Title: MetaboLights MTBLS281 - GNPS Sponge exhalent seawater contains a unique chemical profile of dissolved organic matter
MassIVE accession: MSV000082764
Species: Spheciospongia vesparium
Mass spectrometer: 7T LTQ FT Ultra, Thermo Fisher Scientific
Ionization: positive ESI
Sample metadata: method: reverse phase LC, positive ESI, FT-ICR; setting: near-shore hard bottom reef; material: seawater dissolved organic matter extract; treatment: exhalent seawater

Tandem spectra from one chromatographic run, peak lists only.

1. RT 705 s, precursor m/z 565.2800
345.2872 8%,
389.1760 34%,
433.2582 9%,
441.2734 5%,
477.2244 5%,
501.1732 4%,
503.2131 12%,
504.0996 7%,
505.2018 8%,
511.3580 9%,
519.2987 6%,
520.2498 10%,
521.2698 14%,
528.3020 4%,
529.0444 20%,
530.3444 8%,
536.8071 4%,
538.2208 6%,
546.0820 38%,
547.0931 100%,
548.1520 23%,
555.9843 10%

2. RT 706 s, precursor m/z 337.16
123.0465 2%,
221.2364 2%,
244.9803 3%,
250.2657 2%,
251.2837 2%,
255.2336 5%,
258.9902 3%,
265.2705 2%,
272.8440 4%,
275.1003 8%,
276.6933 2%,
277.2277 5%,
283.2189 3%,
290.3438 2%,
291.2118 11%,
292.1428 6%,
293.1291 8%,
301.1658 13%,
305.1818 2%,
318.2061 6%,
319.0313 100%,
320.0406 10%

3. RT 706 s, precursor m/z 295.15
122.9360 2%,
152.9765 2%,
179.2012 2%,
195.1055 2%,
196.1125 2%,
221.1447 2%,
231.0564 5%,
235.1974 7%,
238.1378 2%,
240.9733 2%,
247.1690 2%,
249.0575 19%,
250.1959 4%,
251.1619 2%,
252.0819 2%,
259.1169 14%,
263.1558 2%,
265.1479 2%,
267.0857 5%,
276.1913 3%,
277.0049 100%,
278.0840 8%

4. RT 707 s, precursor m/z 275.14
92.9529 4%,
107.9438 7%,
127.0220 8%,
135.9691 36%,
138.1110 6%,
152.0430 9%,
203.1086 3%,
213.2292 5%,
215.1933 8%,
219.1916 3%,
225.0349 3%,
229.1332 13%,
230.0641 7%,
231.0691 6%,
232.1691 6%,
233.0947 10%,
239.0835 3%,
242.0768 7%,
247.1277 27%,
256.2521 4%,
256.9981 100%,
258.1004 51%

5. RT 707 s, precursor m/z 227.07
123.1165 3%,
126.0724 3%,
128.9204 2%,
139.0911 3%,
143.1440 4%,
144.9829 100%,
145.9518 10%,
157.1024 3%,
167.0867 11%,
168.1020 7%,
168.9731 3%,
181.0918 11%,
182.0157 7%,
183.1776 4%,
185.1241 11%,
191.1403 11%,
195.1341 4%,
199.1264 16%,
208.1423 3%,
209.0744 100%,
210.2472 3%,
212.1205 4%

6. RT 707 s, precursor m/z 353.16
239.1111 8%,
264.9770 3%,
281.0141 2%,
288.9173 4%,
291.2119 3%,
292.1667 3%,
293.1533 7%,
295.1993 2%,
299.0541 5%,
307.0720 18%,
308.0096 5%,
309.1528 8%,
310.0451 4%,
317.2031 19%,
321.1505 3%,
322.1777 2%,
324.1018 2%,
325.0508 4%,
334.2695 17%,
335.0633 100%,
336.1368 13%,
337.1917 2%

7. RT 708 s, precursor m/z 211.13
118.9571 5%,
123.1002 4%,
125.1509 1%,
132.9888 2%,
137.0131 2%,
141.0143 2%,
147.0777 3%,
148.9839 2%,
150.9602 6%,
153.0913 9%,
155.0655 2%,
165.0126 14%,
166.0414 1%,
167.0327 2%,
169.0800 15%,
174.9887 5%,
179.1704 2%,
182.1104 2%,
183.0402 9%,
192.2130 1%,
193.0513 100%,
193.9960 3%

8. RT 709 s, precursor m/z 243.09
172.0394 100%,
183.1709 2%,
197.0741 8%,
198.0272 75%,
199.1082 6%,
200.0392 84%,
201.0955 5%,
207.0947 5%,
211.2041 3%,
215.0614 6%,
216.0502 8%,
224.1860 3%,
225.0522 32%,
225.9590 34%

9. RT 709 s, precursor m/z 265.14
160.9021 3%,
163.0987 2%,
179.1298 3%,
185.1064 2%,
187.0726 2%,
191.1659 4%,
193.1148 4%,
195.0847 6%,
201.0752 6%,
202.9887 4%,
205.0943 5%,
207.0778 10%,
208.9813 4%,
219.1316 18%,
221.0145 8%,
222.9578 5%,
229.0883 12%,
233.0968 3%,
235.0681 2%,
237.0437 8%,
246.9821 100%,
248.0531 5%

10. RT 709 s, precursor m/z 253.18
123.0956 2%,
139.0886 2%,
148.0242 1%,
150.9869 2%,
165.0364 2%,
175.0269 2%,
179.0220 2%,
189.0334 2%,
190.9099 4%,
193.0729 5%,
195.1666 3%,
197.0280 4%,
207.0581 18%,
207.9461 9%,
208.9038 2%,
210.9534 3%,
216.9773 9%,
221.0080 2%,
223.1824 2%,
225.0593 5%,
235.0016 100%,
236.0506 8%

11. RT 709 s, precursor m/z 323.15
148.0185 3%,
162.9657 2%,
196.0190 2%,
217.1887 3%,
223.0488 2%,
231.1326 2%,
235.0898 2%,
243.2779 2%,
245.0924 2%,
247.0350 3%,
251.2497 3%,
259.0150 5%,
260.9767 5%,
263.1591 6%,
277.0837 21%,
278.0779 5%,
279.1461 5%,
281.1638 3%,
287.0675 16%,
295.0659 4%,
305.0909 100%,
306.1160 7%

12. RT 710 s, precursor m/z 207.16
88.8764 22%,
101.1159 3%,
106.9811 2%,
118.9892 1%,
131.0750 2%,
133.0575 47%,
137.0907 2%,
145.0650 31%,
147.1643 4%,
149.0717 2%,
151.0016 100%,
161.0973 7%,
162.9728 4%,
165.0653 6%,
179.0798 6%,
189.0526 30%,
190.0234 3%

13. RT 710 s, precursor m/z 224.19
128.1502 3%,
138.0620 1%,
150.0100 1%,
164.1059 4%,
165.0252 4%,
167.0715 1%,
178.0978 4%,
178.9855 1%,
180.0363 2%,
181.0561 1%,
181.9836 11%,
183.0383 2%,
188.0425 1%,
194.0271 1%,
196.1042 3%,
206.0519 27%,
207.0151 100%

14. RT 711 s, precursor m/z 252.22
75.9012 4%,
177.1797 5%,
178.1904 2%,
179.9297 1%,
188.1663 2%,
190.0270 1%,
192.1805 3%,
193.0631 1%,
203.9306 1%,
206.0363 12%,
207.0679 100%,
210.0418 2%,
216.1917 3%,
217.1239 1%,
220.0389 2%,
224.1343 4%,
234.1082 54%,
235.0483 9%

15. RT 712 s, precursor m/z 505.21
229.0307 16%,
241.1552 5%,
247.0390 42%,
259.0342 30%,
428.3294 4%,
431.3410 4%,
441.1360 11%,
443.1631 8%,
445.1118 5%,
450.9838 8%,
458.9990 12%,
460.0438 6%,
461.0049 12%,
468.7229 7%,
469.2245 20%,
470.1167 4%,
472.9951 5%,
474.1469 3%,
478.4659 4%,
486.2478 13%,
487.0978 100%,
488.1599 24%

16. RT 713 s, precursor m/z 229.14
145.0181 3%,
146.8511 8%,
153.0817 3%,
156.0486 7%,
156.8741 3%,
167.1767 4%,
168.9958 4%,
170.0013 5%,
173.1214 6%,
180.8788 2%,
183.0396 13%,
184.1499 3%,
185.0058 5%,
187.1600 11%,
188.0049 6%,
193.0850 7%,
196.9588 9%,
201.1749 22%,
208.1246 4%,
211.0812 100%,
212.0673 8%,
226.9079 2%

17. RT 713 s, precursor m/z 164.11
105.0374 7%,
122.0108 100%,
135.9978 2%,
145.9841 36%

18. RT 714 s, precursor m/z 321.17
205.1889 2%,
215.2049 2%,
243.2432 2%,
249.1410 2%,
256.9529 3%,
259.0703 9%,
261.1624 5%,
263.2368 2%,
265.0640 2%,
267.1175 3%,
275.0995 12%,
276.1522 3%,
277.0878 6%,
278.0836 2%,
279.1200 2%,
285.2578 12%,
289.1741 3%,
293.2033 10%,
303.0702 100%,
304.1876 5%,
311.9649 3%,
321.1735 8%

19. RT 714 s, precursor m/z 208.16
89.0273 11%,
133.1047 9%,
134.0857 21%,
136.0449 3%,
137.0559 4%,
144.9710 5%,
146.1438 13%,
148.0845 9%,
149.0498 6%,
151.0665 19%,
152.0895 27%,
161.9623 8%,
163.0479 6%,
164.1405 7%,
165.1351 4%,
165.9350 17%,
167.0782 4%,
179.9992 28%,
187.0180 3%,
189.9707 100%,
191.0769 5%,
193.2193 3%

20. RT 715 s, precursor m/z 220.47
133.0158 9%,
134.9722 6%,
137.0645 4%,
147.0303 8%,
159.9545 9%,
161.1284 11%,
163.0819 5%,
164.0740 7%,
165.0272 9%,
174.0212 15%,
175.1579 28%,
175.9972 10%,
177.0363 14%,
178.0132 23%,
179.0522 21%,
189.1194 4%,
192.1260 11%,
193.1188 32%,
202.0961 100%,
203.0351 69%,
204.1828 8%,
205.1217 5%

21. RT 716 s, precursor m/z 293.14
189.0496 2%,
205.1542 2%,
210.9961 2%,
219.2374 2%,
221.0689 2%,
229.1381 4%,
231.2496 2%,
232.1222 2%,
233.1043 7%,
235.2446 2%,
237.0332 3%,
246.0868 1%,
247.0482 13%,
249.0983 6%,
250.1025 2%,
250.9956 2%,
257.0693 10%,
261.1815 3%,
265.1581 5%,
274.2662 10%,
275.0782 100%,
275.9880 8%

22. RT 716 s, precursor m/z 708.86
287.3253 6%,
332.1804 7%,
407.1693 6%,
558.5954 6%,
566.2679 13%,
589.5164 10%,
619.8434 5%,
627.2015 9%,
629.0622 6%,
647.3403 7%,
654.3639 9%,
664.2572 29%,
665.1614 29%,
671.8397 12%,
672.3895 14%,
673.1091 16%,
680.1741 9%,
681.7551 6%,
690.1650 100%,
691.1042 92%,
691.8984 6%,
699.4067 14%

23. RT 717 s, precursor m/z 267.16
166.9620 2%,
173.1580 2%,
183.0240 2%,
185.1436 4%,
187.2033 2%,
193.0203 2%,
203.1482 3%,
205.1197 3%,
206.9989 2%,
208.9759 7%,
211.1038 2%,
213.0165 2%,
217.1732 2%,
221.0125 11%,
221.8997 2%,
223.1686 3%,
225.0466 3%,
230.9474 12%,
235.0849 2%,
239.2128 4%,
249.0899 100%,
250.0447 4%

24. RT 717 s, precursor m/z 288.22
143.1018 9%,
202.9781 4%,
203.8407 8%,
212.0857 4%,
220.0292 6%,
225.0142 53%,
228.1613 4%,
229.2023 5%,
230.0688 5%,
234.7860 4%,
242.1159 16%,
243.0331 17%,
244.1068 6%,
245.2251 6%,
246.1581 4%,
252.0728 17%,
252.8761 11%,
256.1918 8%,
260.1241 16%,
261.0545 4%,
270.1011 100%,
270.9991 28%

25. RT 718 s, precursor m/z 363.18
140.1152 9%,
176.9769 2%,
204.9851 3%,
255.1342 2%,
269.3131 2%,
285.2949 2%,
289.1523 3%,
299.0916 4%,
303.1812 4%,
304.0479 2%,
309.1348 3%,
316.2578 2%,
317.1158 14%,
318.1745 7%,
319.1630 5%,
327.1574 17%,
327.9962 3%,
335.2886 8%,
344.2264 15%,
345.0623 100%,
346.1184 10%,
346.7009 2%

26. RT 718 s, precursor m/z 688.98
331.1592 5%,
458.2338 4%,
470.5651 8%,
567.1130 5%,
607.1718 5%,
617.1403 6%,
627.3960 8%,
634.1747 8%,
635.0226 11%,
641.6696 4%,
643.2911 5%,
644.4675 9%,
645.3187 8%,
652.2183 21%,
653.1994 16%,
657.2368 8%,
658.3222 8%,
661.7456 8%,
670.1298 100%,
671.1843 61%,
671.9205 6%,
680.2762 5%

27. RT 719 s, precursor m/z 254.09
80.9349 2%,
87.9861 1%,
114.9824 10%,
122.0361 2%,
125.1115 1%,
130.0876 2%,
148.1160 2%,
158.0560 14%,
161.8819 5%,
176.0233 2%,
180.0122 22%,
194.0193 2%,
196.0545 1%,
208.1561 2%,
209.1451 2%,
211.1399 1%,
218.1816 2%,
226.0138 2%,
235.0935 5%,
236.0241 100%,
237.0209 4%

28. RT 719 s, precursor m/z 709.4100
581.3851 6%,
600.4886 4%,
609.3157 3%,
620.3129 7%,
627.0099 3%,
630.3660 5%,
647.2493 7%,
655.0374 4%,
656.0360 3%,
663.3385 4%,
664.1035 11%,
665.3253 22%,
666.2212 4%,
673.2864 27%,
676.6773 4%,
681.4197 5%,
686.5049 4%,
687.3393 9%,
689.0033 4%,
691.1634 100%,
691.9524 14%,
692.5417 4%

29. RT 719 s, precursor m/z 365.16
140.0703 10%,
179.1069 3%,
207.1080 4%,
219.0692 4%,
285.1120 3%,
286.1078 3%,
301.0047 6%,
302.1468 4%,
303.1108 6%,
305.0188 3%,
311.1321 5%,
318.3268 4%,
319.1323 15%,
320.1341 12%,
321.1425 6%,
328.1697 3%,
329.0198 22%,
333.2182 3%,
337.0986 4%,
346.2015 34%,
347.0852 100%,
348.0865 11%

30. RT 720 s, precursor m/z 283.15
137.1124 3%,
181.1165 2%,
201.1859 2%,
205.1296 4%,
208.9388 3%,
209.9639 2%,
211.1601 3%,
219.2048 2%,
221.0493 5%,
223.0800 8%,
225.1799 3%,
227.1420 2%,
229.1838 4%,
237.1398 13%,
238.9806 4%,
239.8867 2%,
241.1409 5%,
247.0572 12%,
251.0664 2%,
254.9894 4%,
265.0696 100%,
266.1302 9%

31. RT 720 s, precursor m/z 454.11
248.2343 3%,
266.2810 15%,
308.1036 10%,
326.1841 100%,
389.1377 3%,
390.2011 4%,
391.0640 4%,
394.0966 5%,
395.2138 3%,
407.1762 3%,
408.2762 4%,
409.1293 10%,
410.2192 6%,
411.2038 4%,
417.1174 9%,
418.2069 10%,
419.1838 8%,
426.1914 4%,
435.1695 34%,
436.1345 53%,
437.0454 19%,
445.7201 2%

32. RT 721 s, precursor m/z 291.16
175.0439 2%,
191.0242 3%,
202.9998 3%,
209.1618 2%,
213.0528 3%,
215.1077 2%,
217.1089 3%,
227.0288 6%,
231.1203 6%,
233.1164 3%,
234.9464 3%,
245.0460 12%,
246.0090 5%,
246.9626 9%,
248.1854 2%,
249.0407 3%,
255.2413 7%,
258.9527 3%,
263.1118 8%,
272.1625 4%,
272.9883 100%,
274.0514 11%

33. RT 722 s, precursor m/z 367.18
221.0714 2%,
234.2198 3%,
252.1769 7%,
257.1490 2%,
265.2590 2%,
279.1793 2%,
289.0954 2%,
291.2184 2%,
303.2179 15%,
305.2712 6%,
307.1304 4%,
313.0492 4%,
320.2483 3%,
321.1680 44%,
322.0872 6%,
323.1413 7%,
324.0207 2%,
331.0792 22%,
331.9536 3%,
348.1146 11%,
349.0194 100%,
350.0820 15%

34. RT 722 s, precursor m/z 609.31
305.3629 4%,
345.2538 5%,
389.2433 17%,
433.1837 11%,
436.8629 4%,
477.1330 9%,
481.1958 8%,
495.3012 5%,
503.1147 4%,
545.0518 5%,
547.2291 5%,
547.9499 5%,
563.1909 12%,
564.0135 4%,
565.2591 11%,
572.9897 20%,
573.7063 5%,
574.3140 5%,
590.0455 7%,
591.0719 100%,
592.0037 25%,
599.7785 10%

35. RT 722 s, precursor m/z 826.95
414.3754 9%,
466.1685 8%,
485.3728 12%,
680.2718 16%,
695.3177 15%,
699.8112 15%,
727.1561 9%,
728.3964 9%,
755.2204 17%,
757.2349 9%,
766.2503 13%,
773.1274 9%,
782.2245 28%,
783.3958 20%,
790.1647 15%,
791.0550 31%,
805.8701 12%,
808.2423 100%,
809.0438 68%,
809.5889 30%,
810.5770 11%,
818.5082 10%

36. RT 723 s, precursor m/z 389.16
241.0032 2%,
249.2112 3%,
262.0226 3%,
309.2090 4%,
325.1107 7%,
327.2528 5%,
329.1405 7%,
330.9914 3%,
343.0962 20%,
344.1606 4%,
345.1106 8%,
347.0974 4%,
351.2412 3%,
353.2216 15%,
357.0455 5%,
359.2028 2%,
361.2881 6%,
370.3868 3%,
371.1160 100%,
372.0983 11%,
379.9517 4%,
389.1585 6%

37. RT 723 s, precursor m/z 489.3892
158.0617 7%,
261.2134 4%,
296.1508 8%,
330.1457 6%,
348.2711 5%,
376.1805 30%,
394.2162 50%,
412.3515 23%,
417.2488 4%,
427.0983 8%,
429.0906 4%,
430.3032 41%,
434.8800 5%,
443.2327 9%,
444.2542 5%,
445.1890 22%,
453.1058 29%,
454.2932 7%,
457.1539 5%,
471.1508 100%,
472.0811 42%,
479.9418 12%

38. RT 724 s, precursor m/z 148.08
103.0354 5%,
120.0381 29%,
129.9982 100%,
131.0027 6%,
133.0823 4%

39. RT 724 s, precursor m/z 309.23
116.9199 18%,
175.0243 21%,
181.1507 4%,
193.0669 5%,
203.2536 2%,
233.0655 8%,
235.1025 3%,
245.1551 5%,
247.1288 4%,
249.1382 6%,
251.0425 6%,
261.0934 2%,
263.1572 15%,
264.0768 7%,
265.1053 5%,
266.1418 2%,
267.0697 3%,
273.0383 16%,
277.1897 2%,
281.0558 4%,
291.0645 100%,
292.1155 10%

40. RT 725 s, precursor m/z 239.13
88.8867 2%,
123.0892 2%,
132.9677 3%,
149.0853 2%,
150.9595 6%,
160.9361 4%,
165.1013 4%,
175.1044 7%,
179.1158 11%,
181.0294 6%,
183.2374 2%,
191.0133 4%,
193.0911 16%,
194.2150 3%,
195.0396 3%,
196.9299 9%,
203.1345 10%,
207.0390 2%,
209.0625 4%,
211.2179 6%,
221.0148 100%,
222.1174 3%

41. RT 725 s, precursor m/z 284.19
210.0218 2%,
212.0440 1%,
214.1875 2%,
221.9526 2%,
224.0651 100%,
226.2070 1%,
238.0730 10%,
239.0181 5%,
240.1152 5%,
241.1061 1%,
242.1803 1%,
248.1167 2%,
248.8003 2%,
249.3035 1%,
253.1709 1%,
256.1136 4%,
257.1838 1%,
265.1599 3%,
266.0995 40%,
267.0149 16%

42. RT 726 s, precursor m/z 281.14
135.0529 3%,
189.0285 2%,
203.1537 2%,
205.0638 2%,
207.0913 2%,
209.1039 2%,
217.1030 3%,
219.0374 3%,
221.0818 11%,
222.1807 2%,
223.1373 3%,
235.0509 18%,
236.0948 2%,
237.1627 5%,
239.2048 6%,
245.0728 14%,
249.0133 6%,
251.0650 2%,
253.2039 6%,
262.1412 6%,
263.0360 100%,
264.0205 22%

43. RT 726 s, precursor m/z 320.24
156.1263 15%,
216.0966 41%,
218.1405 4%,
232.0372 2%,
234.2449 3%,
238.0295 3%,
246.0771 2%,
248.1095 2%,
256.1252 4%,
260.0943 31%,
261.9781 4%,
274.1105 13%,
275.1960 3%,
276.1407 4%,
276.9733 2%,
278.0341 19%,
284.1324 5%,
285.1497 4%,
288.0761 4%,
292.1657 5%,
302.1146 100%,
303.0086 18%

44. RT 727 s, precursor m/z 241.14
109.1142 2%,
121.0709 4%,
136.9862 3%,
155.0706 3%,
161.1189 5%,
163.1797 3%,
164.9616 3%,
167.1554 3%,
169.2014 2%,
171.1564 2%,
177.0902 10%,
179.1742 3%,
181.1483 6%,
183.1470 3%,
195.1641 9%,
196.1232 1%,
197.1348 3%,
199.1207 6%,
205.0769 18%,
213.1823 9%,
222.9907 100%,
223.8997 5%

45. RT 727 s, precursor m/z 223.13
118.9793 2%,
123.0894 2%,
135.0557 4%,
139.0284 4%,
149.0759 7%,
159.0639 2%,
161.0890 2%,
163.0403 15%,
164.1263 3%,
165.0486 7%,
167.0826 4%,
177.0775 28%,
178.1352 2%,
179.0822 5%,
181.0187 11%,
187.0779 4%,
191.1184 7%,
195.0506 15%,
204.0770 9%,
205.0583 100%,
206.1823 4%,
208.1838 2%

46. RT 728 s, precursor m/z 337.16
187.1809 2%,
209.2560 3%,
240.9163 2%,
259.0134 3%,
263.2777 2%,
273.1062 4%,
275.0179 5%,
277.1865 5%,
279.2924 2%,
283.1483 2%,
289.1401 2%,
291.2491 15%,
292.0461 4%,
293.0652 5%,
294.2081 2%,
295.2171 4%,
301.1171 16%,
304.9799 2%,
309.1277 3%,
318.0909 2%,
318.9922 100%,
320.1267 7%

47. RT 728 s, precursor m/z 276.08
136.0610 5%,
137.1552 3%,
188.2221 5%,
190.1486 3%,
191.1543 3%,
192.0388 3%,
214.0767 8%,
215.9795 17%,
218.0319 6%,
229.9856 29%,
231.1067 8%,
232.1072 8%,
232.9304 4%,
234.0203 6%,
234.8942 3%,
240.2186 4%,
244.0622 6%,
247.1946 3%,
248.1241 11%,
257.1705 5%,
258.0996 100%,
258.9998 10%

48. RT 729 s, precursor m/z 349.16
244.9541 2%,
271.0564 2%,
275.1400 4%,
283.3484 2%,
285.1947 7%,
287.2306 4%,
289.1154 7%,
291.1749 2%,
295.3183 2%,
302.2326 2%,
303.0999 13%,
304.1789 3%,
305.1009 7%,
307.1088 3%,
313.1931 12%,
314.0804 2%,
317.0489 4%,
321.2037 3%,
330.1988 9%,
331.0515 100%,
332.1405 8%,
339.7012 4%

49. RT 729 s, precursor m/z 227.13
109.1327 2%,
111.0673 3%,
138.9377 2%,
144.9120 8%,
147.1828 2%,
167.1331 5%,
168.1235 4%,
168.9146 4%,
171.0635 3%,
178.8866 2%,
180.1246 2%,
181.0359 13%,
181.9149 3%,
185.0481 7%,
185.9518 2%,
191.0476 11%,
194.9325 3%,
199.1099 21%,
209.0248 100%,
210.0752 6%,
212.1061 4%,
213.0349 2%

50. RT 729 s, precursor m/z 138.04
68.9855 7%,
82.0994 7%,
92.0833 1%,
93.0000 1%,
94.9926 11%,
95.9374 68%,
97.1312 24%,
109.9324 25%,
110.8894 16%,
120.0499 18%,
120.9653 37%,
138.0382 100%

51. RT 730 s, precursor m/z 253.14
122.9102 4%,
124.9598 2%,
148.9725 3%,
151.1483 3%,
171.1433 2%,
175.0326 2%,
177.0612 2%,
189.2025 4%,
191.0273 3%,
193.0446 9%,
194.9534 10%,
197.0189 3%,
207.0331 14%,
208.1402 3%,
209.1927 3%,
211.0819 4%,
216.9556 19%,
221.0044 4%,
225.1039 5%,
234.0895 3%,
235.0714 100%,
236.0109 4%

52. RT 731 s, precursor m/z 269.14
141.1768 2%,
143.0226 3%,
153.1239 2%,
182.9531 3%,
191.0001 2%,
197.1317 2%,
204.9220 2%,
209.0953 9%,
210.9819 2%,
213.1240 3%,
215.0244 4%,
221.0140 2%,
223.1276 17%,
224.1573 3%,
225.0633 7%,
227.1042 6%,
233.0061 11%,
237.0552 4%,
241.1956 10%,
250.1334 5%,
251.0721 100%,
252.1137 5%

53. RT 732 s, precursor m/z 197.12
93.0586 1%,
95.0340 3%,
107.0418 1%,
109.0535 3%,
111.0012 3%,
119.0352 2%,
122.9621 2%,
124.9314 4%,
127.0279 2%,
133.0066 5%,
135.0925 6%,
136.9796 22%,
139.1050 7%,
141.0716 2%,
150.9434 12%,
155.0490 17%,
161.0153 5%,
164.9087 2%,
169.1082 6%,
179.0020 100%,
180.0368 2%,
182.1952 2%

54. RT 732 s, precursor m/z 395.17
201.0338 2%,
207.1990 2%,
269.2052 3%,
302.1653 3%,
305.0063 2%,
321.3338 2%,
323.1266 2%,
331.0927 6%,
333.0520 5%,
335.0689 7%,
341.1986 6%,
349.0380 8%,
350.2387 4%,
350.9321 2%,
353.1148 2%,
358.9446 16%,
359.9373 2%,
363.0783 3%,
367.1309 2%,
377.0938 100%,
378.0754 18%,
386.4052 3%

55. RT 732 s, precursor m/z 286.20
160.1434 3%,
196.9715 5%,
208.1663 4%,
211.8630 3%,
223.0867 5%,
224.1515 5%,
227.0010 4%,
228.2217 2%,
230.2635 2%,
240.1455 13%,
241.0300 100%,
241.9245 7%,
244.0334 5%,
250.0985 6%,
251.0206 5%,
254.2145 4%,
258.1766 4%,
265.9203 3%,
268.0665 79%,
269.0980 43%,
271.1861 2%,
277.1396 5%

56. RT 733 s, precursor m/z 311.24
98.0436 5%,
99.0974 3%,
116.0740 6%,
117.0427 2%,
133.9884 77%,
135.0083 54%,
178.9076 3%,
205.0368 4%,
247.0958 6%,
249.0954 4%,
251.0385 6%,
253.2291 3%,
265.1196 12%,
266.0217 6%,
267.0870 5%,
269.1949 2%,
275.0538 13%,
276.0694 3%,
283.0384 8%,
293.0339 100%,
294.1322 12%,
302.0360 5%

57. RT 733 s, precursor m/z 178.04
87.8672 100%,
118.8369 2%,
122.0698 1%,
134.0139 2%,
135.1189 4%,
135.9338 5%,
149.0421 3%,
149.9982 12%,
157.9911 1%,
160.0183 11%,
161.0387 2%,
162.1282 2%

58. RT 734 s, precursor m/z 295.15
179.0864 1%,
201.2069 3%,
210.9757 3%,
212.9966 1%,
217.2018 4%,
219.1525 2%,
231.0296 3%,
234.2664 2%,
235.0981 3%,
237.0433 3%,
239.1061 3%,
241.0109 2%,
247.0496 1%,
248.2626 3%,
249.0222 11%,
250.1522 3%,
251.1657 3%,
253.1594 2%,
259.0564 15%,
267.2206 3%,
277.0761 100%,
277.9203 4%

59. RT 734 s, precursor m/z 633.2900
287.2946 4%,
338.8504 4%,
389.0319 10%,
413.3428 4%,
430.1896 4%,
461.2419 3%,
502.1682 14%,
515.4337 7%,
551.2499 7%,
569.3127 7%,
570.1965 6%,
571.3248 3%,
572.1680 4%,
573.3096 6%,
587.4770 5%,
589.2399 16%,
597.2156 20%,
600.7114 4%,
606.2534 6%,
614.4608 18%,
615.1516 100%,
616.1727 39%

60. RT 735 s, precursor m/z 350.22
269.9765 3%,
272.2169 6%,
286.1583 4%,
288.0635 6%,
289.2587 3%,
290.2412 5%,
291.2246 3%,
295.3367 3%,
304.1307 19%,
305.0963 50%,
306.1206 6%,
307.1632 3%,
314.0555 12%,
314.9928 7%,
319.9558 3%,
321.1249 3%,
322.2102 7%,
329.6860 5%,
331.0662 3%,
332.0255 100%,
332.9400 50%,
338.9702 3%
